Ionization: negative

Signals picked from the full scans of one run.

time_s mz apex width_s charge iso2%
225 1134.324 7.4e1 5 - -
225 1085.312 2.3e2 3 1 -
226 444.003 1.2e2 3 1 -
228 434.066 1.1e3 3 1 19
228 450.062 5.9e2 3 - -
229 452.062 1.1e2 3 - -
229 422.064 7.9e2 4 1 12
230 396.176 1.1e2 3 - -
230 822.155 8.3e1 4 - -
230 386.119 2.2e3 3 - -
230 205.048 1.7e3 5 - -
230 824.155 1.2e3 4 1 16
230 771.240 9.6e2 3 1 -
230 1210.284 9.0e2 3 1 41
230 871.172 5.7e2 4 1 -
230 385.590 4.6e2 3 - -
230 325.098 2.9e2 4 - -
230 795.201 1.6e2 4 - -
230 248.072 1.4e2 4 - -
230 875.171 1.1e2 2 - -
230 221.086 1.0e2 4 - -
230 1181.338 1.0e2 2 1 -
230 813.214 1.0e2 3 1 -
230 483.092 8.8e1 3 - -
230 179.076 7.5e1 4 - -
231 223.060 1.5e3 2 - -
231 247.064 8.0e2 3 - -
231 387.131 5.1e2 4 - -
231 190.029 4.2e2 5 - -
231 206.061 3.7e2 4 - -
231 265.078 3.2e2 3 1 -
231 164.050 2.8e2 3 - -
231 769.228 2.7e2 3 1 -
231 224.070 2.5e2 3 - -
231 1596.408 2.5e2 2 1 -
231 385.420 2.2e2 2 - -
231 295.090 1.4e2 4 - -
231 607.169 1.4e2 3 - -
231 473.096 1.4e2 5 - -
231 501.091 1.3e2 4 - -
231 874.174 1.1e2 3 - -
231 1208.288 9.1e1 3 1 -
231 421.099 7.4e1 4 - -
231 551.184 2.5e2 5 1 -
232 530.042 5.3e2 5 1 -
233 593.157 7.7e2 3 1 -
234 232.078 2.3e2 3 - -
234 233.076 1.2e2 3 - -
236 479.067 2.0e3 4 - -
236 509.063 4.7e2 4 1 22
236 477.592 3.9e2 3 - -
236 955.142 3.8e2 3 - -
236 493.066 3.3e2 3 1 20
236 480.081 3.3e2 2 - -
236 575.990 3.0e2 3 - -
236 1008.057 2.5e2 3 1 -
236 525.058 1.4e2 3 - -
236 557.032 1.3e2 2 - -
236 711.110 1.0e2 4 - -
236 957.145 9.9e1 3 - -
236 953.133 8.0e1 3 - -
236 987.135 7.6e1 2 - -
236 873.173 5.1e2 3 1 63
236 861.182 1.5e2 4 1 33
236 1000.202 1.0e2 4 - -
236 475.056 9.4e1 2 - -
236 478.448 7.4e1 3 - -
237 506.125 1.0e3 3 - -
237 481.068 4.8e2 5 1 15
237 508.125 1.9e2 3 - -
237 522.129 1.3e2 3 - -
238 389.129 9.5e1 3 - -
238 577.161 2.5e2 3 1 9
238 247.069 1.4e2 4 - -
238 785.224 1.3e2 3 - -
239 205.054 4.5e2 3 - -
239 223.065 4.0e2 4 - -
239 484.037 2.6e2 3 - -
239 824.156 2.3e2 2 1 -
239 609.152 6.0e2 3 1 10
239 386.124 4.8e2 3 - -
239 247.065 1.8e2 4 - -
239 190.032 1.0e2 4 - -
242 431.198 2.8e2 3 - -
242 385.195 1.6e2 3 - -
242 389.135 8.2e1 5 - -
242 352.107 7.4e1 3 - -
243 339.119 1.0e2 2 - -
245 490.141 4.5e2 3 1 -
249 593.156 9.0e2 3 1 -
251 460.138 1.6e2 3 - -
251 755.217 1.6e2 4 1 12
252 513.215 2.1e2 4 1 -
254 438.187 1.1e2 3 - -
256 692.077 3.5e2 4 - -
256 693.082 3.2e2 4 1 25
256 646.069 2.6e2 3 1 17
256 594.162 2.8e3 3 1 7
256 1187.329 5.9e2 2 1 23
257 322.098 3.1e2 3 - -
